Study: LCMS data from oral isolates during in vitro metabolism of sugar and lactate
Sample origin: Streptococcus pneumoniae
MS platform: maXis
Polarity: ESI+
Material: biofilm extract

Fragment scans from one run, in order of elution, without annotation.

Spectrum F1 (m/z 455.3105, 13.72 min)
mz_values = [132.9917,184.8937,254.2842,260.9586,289.2424,369.0015,414.2566,416.9507,418.3458,450.6956,452.5269,453.2882,453.4927,453.5266,455.3137];
intensity_values = [13,8,10,12,6,8,6,7,6,6,11,12,14,11,100];

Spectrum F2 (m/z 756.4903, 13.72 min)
mz_values = [134.9996,150.1287,158.9623,172.1250,184.0696,232.8921,270.9732,318.2527,336.9465,418.2888,420.8857,427.3163,513.4335,561.4948,618.7502,619.5426,753.6798,756.4930];
intensity_values = [14,18,16,14,20,15,18,16,13,15,13,13,14,13,14,14,17,100];

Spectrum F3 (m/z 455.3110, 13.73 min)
mz_values = [156.0975,158.9645,165.0956,216.9208,218.9216,252.9834,255.2900,315.1648,320.8647,320.9503,342.3045,374.9711,387.2562,388.8362,452.5320,453.2880,453.5057,455.3149];
intensity_values = [7,7,8,6,16,8,9,7,7,7,12,6,7,7,7,8,8,100];

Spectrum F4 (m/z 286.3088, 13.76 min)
mz_values = [184.8913,216.9169,217.1140,235.0537,239.0741,242.1520,258.1277,268.3081,269.3164,270.1139,284.2836,284.3065,286.3103];
intensity_values = [4,13,10,3,6,4,5,7,5,6,13,9,100];

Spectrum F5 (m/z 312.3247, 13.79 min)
mz_values = [158.9641,177.0441,201.0809,226.9494,243.9388,254.1109,266.2805,268.3029,272.2963,283.1146,283.1648,296.1267,296.3253,298.1577,309.9389,310.1738,310.3050,312.3252];
intensity_values = [11,10,9,11,19,11,9,13,10,10,10,9,15,11,10,9,19,100];

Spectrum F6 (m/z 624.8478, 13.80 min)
mz_values = [150.1223,200.9499,216.9188,246.9226,267.9557,299.1861,353.9271,373.9610,395.9614,413.9768,475.9888,509.5351,539.9905,560.5020,622.0303,622.5726,622.6123,623.0356];
intensity_values = [14,14,19,13,14,12,12,14,12,12,20,13,18,16,100,12,18,38];

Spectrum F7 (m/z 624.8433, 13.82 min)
mz_values = [150.1273,151.1291,228.9664,237.0349,252.8785,289.9333,331.9565,353.9649,354.9128,457.9879,477.9874,498.8817,520.5867,540.0071,560.5081,622.0311,622.6291,623.0367];
intensity_values = [31,15,25,16,14,14,16,14,15,15,15,16,14,16,23,100,14,28];

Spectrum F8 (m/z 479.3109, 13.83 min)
mz_values = [109.1009,135.0054,137.1296,216.9263,226.9517,243.2184,256.2630,257.9358,258.9340,265.0028,276.8676,284.2983,286.3120,342.8578,436.9937,441.0261,476.4554,479.3130];
intensity_values = [7,7,6,8,7,6,11,6,6,8,5,6,6,7,6,8,6,100];

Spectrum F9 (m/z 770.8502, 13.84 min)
mz_values = [129.9839,135.0004,136.1107,150.1426,158.9636,205.0432,226.9512,351.2369,362.8646,389.2674,486.3284,499.8960,503.5158,566.5714,566.8770,634.8769,768.6006,768.7073];
intensity_values = [16,22,15,16,14,16,100,16,14,15,20,15,14,14,38,19,17,14];

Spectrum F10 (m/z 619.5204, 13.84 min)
mz_values = [135.0054,145.0986,235.2062,297.3373,353.9588,354.0175,393.9660,415.9700,435.9833,475.9973,520.0084,540.0118,558.0103,616.5605,617.4323,617.5131,617.5570,619.5179];
intensity_values = [30,27,27,30,29,36,28,44,27,46,29,45,40,100,34,54,28,41];

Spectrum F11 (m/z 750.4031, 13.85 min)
mz_values = [150.1252,153.1227,184.0857,353.1717,693.3500,694.3580,695.3788,709.3807,710.3810,711.3797,712.3807,713.3802,746.8431,747.5420,747.6552,747.8465,748.6946,750.4109];
intensity_values = [10,5,6,5,7,8,8,100,43,53,15,7,19,7,5,5,8,8];

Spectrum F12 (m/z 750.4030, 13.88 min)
mz_values = [135.0003,150.1283,226.9490,276.9337,552.9025,693.3511,709.3809,710.2585,710.3849,711.3803,712.3840,746.8460,747.6585,747.8408,748.4603,748.6547,748.8289,748.8927];
intensity_values = [3,5,4,3,3,6,100,3,49,58,20,4,4,4,4,4,3,3];

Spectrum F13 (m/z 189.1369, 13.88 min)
mz_values = [107.0608,134.0954,135.0977,136.1083,148.1107,149.1194,150.1123,150.1401,151.1196,159.0903,161.1049,173.1106,174.1213,174.9848,175.1349,176.0950,187.1823,189.1374];
intensity_values = [14,71,13,13,9,52,15,13,5,9,7,13,13,14,12,13,11,100];

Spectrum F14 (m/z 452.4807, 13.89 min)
mz_values = [93.0695,102.0910,150.1304,182.8966,184.9778,214.2466,219.9147,228.2312,229.2286,249.8871,285.3040,315.1608,382.3054,382.3365,393.2237,412.8119,450.4042,452.4811];
intensity_values = [6,5,6,5,5,5,4,9,10,4,6,5,8,5,5,5,4,100];

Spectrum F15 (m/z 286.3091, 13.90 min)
mz_values = [138.1194,150.9752,191.0962,228.9995,242.8398,259.1357,267.1062,268.2785,270.1169,274.1223,284.2973,286.3081];
intensity_values = [5,8,8,6,8,8,15,5,10,7,6,100];

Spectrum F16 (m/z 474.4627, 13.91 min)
mz_values = [132.9619,133.0996,135.0011,136.0107,138.1288,149.0276,200.9529,259.9180,270.9827,310.3188,335.9207,336.9273,419.2336,455.2999,471.3314,472.3428,472.4893,474.4644];
intensity_values = [11,9,9,10,7,10,20,9,22,7,9,11,8,7,9,20,19,100];

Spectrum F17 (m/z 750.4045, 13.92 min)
mz_values = [135.0029,216.9236,653.3218,693.3499,694.3516,695.3545,696.3358,706.4753,709.3806,710.3829,710.8624,711.3805,712.3799,746.8434,747.8549,748.6545,748.8528,750.4138];
intensity_values = [2,3,3,6,3,5,2,2,100,43,3,44,19,3,3,2,3,2];

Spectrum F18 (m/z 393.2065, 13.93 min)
mz_values = [134.0955,158.9636,197.9759,226.9494,255.9765,284.8115,307.0235,346.7820,375.1087,390.3670,391.2050,393.2098];
intensity_values = [15,12,9,17,7,12,8,9,8,6,9,100];

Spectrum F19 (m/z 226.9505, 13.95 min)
mz_values = [97.1058,121.0987,128.1455,140.0486,143.9584,150.1349,181.1564,182.8963,183.0902,184.2068,187.9915,197.1072,210.0920,210.1180,213.1203,225.1346,225.1842,225.2081];
intensity_values = [85,68,89,70,65,76,54,93,77,100,46,77,49,82,80,91,62,84];

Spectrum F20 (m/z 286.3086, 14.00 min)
mz_values = [99.1206,151.1122,183.2197,192.8721,202.0078,217.0727,232.1727,239.1432,240.1520,242.0959,247.1730,251.9045,270.1136,270.3197,273.1214,284.3048,284.3282,286.3099];
intensity_values = [8,8,6,5,7,6,8,7,9,5,5,4,7,3,9,7,6,100];

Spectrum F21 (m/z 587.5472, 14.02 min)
mz_values = [132.9962,181.9583,182.8938,216.0212,255.9256,349.1619,365.2032,384.8619,437.3093,452.8483,517.5224,540.4819,542.3899,549.3975,585.3604,585.4728,585.5722,587.5471];
intensity_values = [5,4,5,5,5,4,4,4,5,4,4,4,4,4,4,8,5,100];

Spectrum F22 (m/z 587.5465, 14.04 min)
mz_values = [158.9671,167.1112,226.9482,242.0493,278.0937,283.3221,333.1393,376.1965,380.9479,389.2000,421.1874,437.2426,454.1578,470.2367,549.3460,582.4122,585.4741,587.5493];
intensity_values = [4,4,4,5,4,4,4,4,6,5,5,5,5,4,4,4,7,100];

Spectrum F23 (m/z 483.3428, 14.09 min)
mz_values = [135.0051,150.1277,175.1293,181.9502,216.9230,218.9179,226.9558,265.9622,343.1889,343.9230,344.1998,441.3094,443.3647,480.5487,481.3400,481.3576,481.5389,483.3430];
intensity_values = [6,8,6,7,6,6,7,6,6,6,6,6,7,23,9,6,12,100];

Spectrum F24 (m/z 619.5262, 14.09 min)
mz_values = [102.0909,135.0017,173.0777,217.0989,225.0350,226.9587,227.9643,290.9300,340.0694,393.9648,415.9793,455.9882,469.3479,539.9910,573.4221,575.5209,616.3951,617.5625];
intensity_values = [13,13,100,13,15,17,15,16,13,18,15,13,13,23,17,14,17,21];

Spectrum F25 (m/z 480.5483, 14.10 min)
mz_values = [217.0945,218.1970,218.9238,226.9510,256.2567,256.2932,260.9454,261.1330,267.1644,282.3079,329.1769,381.3296,406.4268,449.7278,477.4672,478.4331,478.7336,480.5516];
intensity_values = [16,14,18,21,16,16,16,20,18,17,17,17,16,20,16,19,20,100];

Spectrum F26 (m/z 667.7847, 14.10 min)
mz_values = [150.1246,158.9591,197.1128,226.9461,256.9677,283.2655,326.9060,404.9155,408.8739,430.9118,511.3900,530.8821,623.4972,625.5751,629.9233,665.5463,665.6774,667.7849];
intensity_values = [40,38,37,100,34,57,37,35,39,44,50,37,48,35,34,40,54,66];

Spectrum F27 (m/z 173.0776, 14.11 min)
mz_values = [126.0455,134.0934,135.1046,137.0548,145.0720,159.0952,160.0997,171.0969,173.0773];
intensity_values = [5,7,10,5,6,7,7,8,100];

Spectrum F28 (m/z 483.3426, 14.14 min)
mz_values = [200.0635,200.9519,217.1930,257.2999,282.2768,282.3183,343.1893,381.7721,415.0265,445.3580,477.7287,480.5109,480.5621,481.2672,481.2825,481.4684,481.5579,483.3438];
intensity_values = [4,5,3,3,3,4,4,5,5,4,3,4,14,5,4,4,4,100];

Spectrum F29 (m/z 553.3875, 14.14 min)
mz_values = [200.9512,213.1613,269.3095,283.3123,298.3523,309.2632,313.1786,482.2722,483.3490,494.5302,494.5612,534.5552,550.6257,550.7373,551.0504,551.5446,551.6312,553.3903];
intensity_values = [6,6,6,6,12,6,22,6,11,6,8,10,90,6,6,8,40,100];

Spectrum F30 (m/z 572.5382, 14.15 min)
mz_values = [124.0913,163.1473,171.1178,200.9470,217.1959,218.1091,243.2124,244.2083,262.2236,269.1560,284.9058,312.3263,392.8841,469.3257,531.5570,570.4976,570.7236,572.5395];
intensity_values = [13,12,12,13,16,12,22,13,14,12,12,14,12,30,15,18,15,100];

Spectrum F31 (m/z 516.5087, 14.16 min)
mz_values = [96.0868,135.0053,149.0204,176.0738,182.1008,184.8884,226.9481,242.9267,243.9545,244.9721,289.1239,309.9848,311.9326,313.8900,364.8879,514.3494,514.5237,516.5126];
intensity_values = [12,12,9,10,10,12,18,9,11,10,9,14,10,10,9,10,9,100];

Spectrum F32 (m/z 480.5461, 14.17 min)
mz_values = [116.0517,129.9839,149.1006,195.1286,212.2064,226.9507,227.2231,243.9359,282.2783,298.3160,343.2189,354.9016,373.0421,383.3293,477.4892,478.4904,478.5209,480.5515];
intensity_values = [16,14,13,14,11,14,17,15,14,12,17,13,12,15,12,13,21,100];

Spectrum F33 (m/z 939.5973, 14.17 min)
mz_values = [200.9485,226.9513,270.9735,271.9814,339.0577,347.2682,411.3169,431.0229,494.5586,659.3749,660.3568,702.8710,703.9551,764.9993,777.5351,778.5740,803.7804,939.6025];
intensity_values = [18,20,19,12,17,13,12,12,31,12,15,12,12,12,20,12,12,100];

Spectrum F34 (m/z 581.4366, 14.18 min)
mz_values = [97.1021,135.0030,150.1241,172.9556,176.0659,226.2551,226.9523,254.2857,309.9924,379.9197,447.3597,492.5346,500.9599,536.5758,536.9026,537.5826,578.4764,581.4361];
intensity_values = [12,12,13,12,13,12,16,12,16,16,12,12,12,20,14,23,13,100];

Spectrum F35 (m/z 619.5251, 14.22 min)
mz_values = [150.1278,173.0768,287.9393,290.9236,311.9641,326.9172,393.9674,398.9668,415.9798,464.5618,475.9969,516.0161,540.0148,557.9958,581.5148,616.4448,617.4977,617.5738];
intensity_values = [47,100,39,31,40,56,50,32,33,37,38,33,56,40,38,34,41,42];

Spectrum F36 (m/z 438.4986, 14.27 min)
mz_values = [135.0053,150.1328,214.2525,216.9175,242.2789,242.9206,243.2851,243.9391,260.1364,270.9748,284.2916,302.9817,400.9612,425.1881,434.2604,436.3938,436.4488,438.5033];
intensity_values = [10,15,13,11,14,10,12,9,12,11,11,11,9,12,10,10,14,100];

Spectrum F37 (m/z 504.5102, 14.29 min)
mz_values = [111.1162,175.1112,184.8825,226.9540,255.2896,265.9640,284.2916,437.2266,467.3676,477.5203,478.5386,501.3423,501.8469,502.3400,502.3731,502.4378,502.5337,504.5125];
intensity_values = [18,15,16,14,16,13,15,13,13,12,14,19,16,14,16,13,13,100];

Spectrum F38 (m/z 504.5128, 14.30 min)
mz_values = [129.9839,134.9937,189.1643,198.2212,226.9482,257.2681,268.3046,270.2315,270.3117,352.8873,364.2306,390.8828,420.9347,439.0053,501.3653,501.5168,502.5140,504.5121];
intensity_values = [16,12,12,10,15,11,12,12,15,12,15,11,12,10,13,18,11,100];

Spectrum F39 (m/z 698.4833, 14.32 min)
mz_values = [150.1282,153.1618,172.1240,218.9120,270.9741,296.1813,308.1439,352.8868,430.9129,494.8085,564.8141,582.9069,652.8054,669.5753,693.7524,695.3784,696.6235,698.4861];
intensity_values = [23,16,14,13,12,15,13,12,14,15,13,12,13,13,12,14,14,100];

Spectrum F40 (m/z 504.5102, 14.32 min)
mz_values = [150.1277,216.9185,217.0989,219.2154,228.9570,232.0936,256.2982,260.9518,276.2084,426.9496,464.9646,490.5381,501.3289,501.3823,501.4759,502.4569,502.8272,504.5101];
intensity_values = [34,44,28,45,27,28,38,44,30,27,27,30,40,31,27,33,32,100];

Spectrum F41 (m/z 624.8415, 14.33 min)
mz_values = [135.0038,150.1260,158.9646,200.9566,207.9628,216.9219,302.7144,331.9560,352.0274,352.8868,422.9045,539.9974,541.0046,583.5028,585.5382,622.0204,622.5312,623.0344];
intensity_values = [14,32,52,16,16,30,16,26,16,28,15,16,20,19,15,100,22,30];

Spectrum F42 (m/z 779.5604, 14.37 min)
mz_values = [136.0245,150.1281,151.1350,216.9200,226.9471,265.9632,336.9243,339.2896,367.8892,369.8922,400.9922,472.9006,497.3048,524.3233,546.8622,737.6766,776.5518,779.5640];
intensity_values = [11,20,16,20,10,17,11,15,16,10,10,13,28,11,10,10,20,100];

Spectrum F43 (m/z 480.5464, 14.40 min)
mz_values = [135.0051,211.0885,216.9200,229.2703,238.2495,242.2846,256.3000,269.1198,301.0028,315.0083,352.8905,364.8835,372.9685,477.4839,478.3026,478.4288,478.4992,480.5464];
intensity_values = [8,7,8,7,7,7,7,8,8,9,6,5,7,6,7,11,7,100];

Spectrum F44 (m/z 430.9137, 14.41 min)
mz_values = [90.9740,135.0119,150.1300,158.9618,159.9619,195.0643,226.9500,227.9524,228.9569,238.9533,265.9620,296.9042,354.3649,362.9156,374.0221,428.2375,429.2471,429.2906];
intensity_values = [9,9,6,40,7,9,100,16,7,8,7,4,6,7,7,7,4,12];

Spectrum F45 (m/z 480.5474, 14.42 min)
mz_values = [134.9980,213.0970,226.2516,226.9526,242.2864,256.3004,268.2919,270.3127,271.3116,414.9851,464.5138,464.5438,477.4911,477.8018,478.2369,478.4299,479.0250,480.5470];
intensity_values = [7,7,7,6,8,6,9,7,7,8,7,7,14,6,8,9,8,100];

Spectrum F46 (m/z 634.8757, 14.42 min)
mz_values = [135.0016,150.1329,158.9640,226.9512,232.1965,294.9382,296.8596,362.9259,369.8806,430.9080,431.9196,499.9124,536.3803,545.3969,631.5924,632.4361,632.5509,632.6064];
intensity_values = [16,17,27,100,15,27,15,59,14,26,26,16,15,15,15,15,19,40];

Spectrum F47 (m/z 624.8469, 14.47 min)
mz_values = [216.9190,218.9176,226.9492,247.9458,289.9494,331.9809,351.9635,352.9021,362.9197,420.8846,455.9938,477.9817,540.0093,613.1177,621.4923,622.0269,622.6068,623.0367];
intensity_values = [13,11,16,13,11,13,13,18,20,17,12,13,12,11,11,100,13,22];

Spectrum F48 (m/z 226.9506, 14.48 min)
mz_values = [104.9908,107.0895,111.0866,111.1097,129.1500,130.9498,142.1574,155.1609,157.0707,158.9693,161.9672,166.1554,183.0929,184.2041,185.1209,197.1072,225.1379];
intensity_values = [51,57,56,28,55,45,44,69,100,58,41,52,57,52,33,41,73];

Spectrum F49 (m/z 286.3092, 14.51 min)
mz_values = [216.9230,218.1060,218.9238,232.1149,268.2750,284.3415,286.3078];
intensity_values = [7,7,9,10,9,6,100];

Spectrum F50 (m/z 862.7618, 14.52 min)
mz_values = [150.1277,151.1274,158.9645,172.1152,189.1367,200.9511,217.0960,226.9520,284.9089,295.9451,322.2127,328.2209,362.9330,416.1338,443.9391,472.8990,542.4825,590.4658];
intensity_values = [100,13,9,10,10,8,9,22,9,8,9,8,14,9,8,8,10,8];
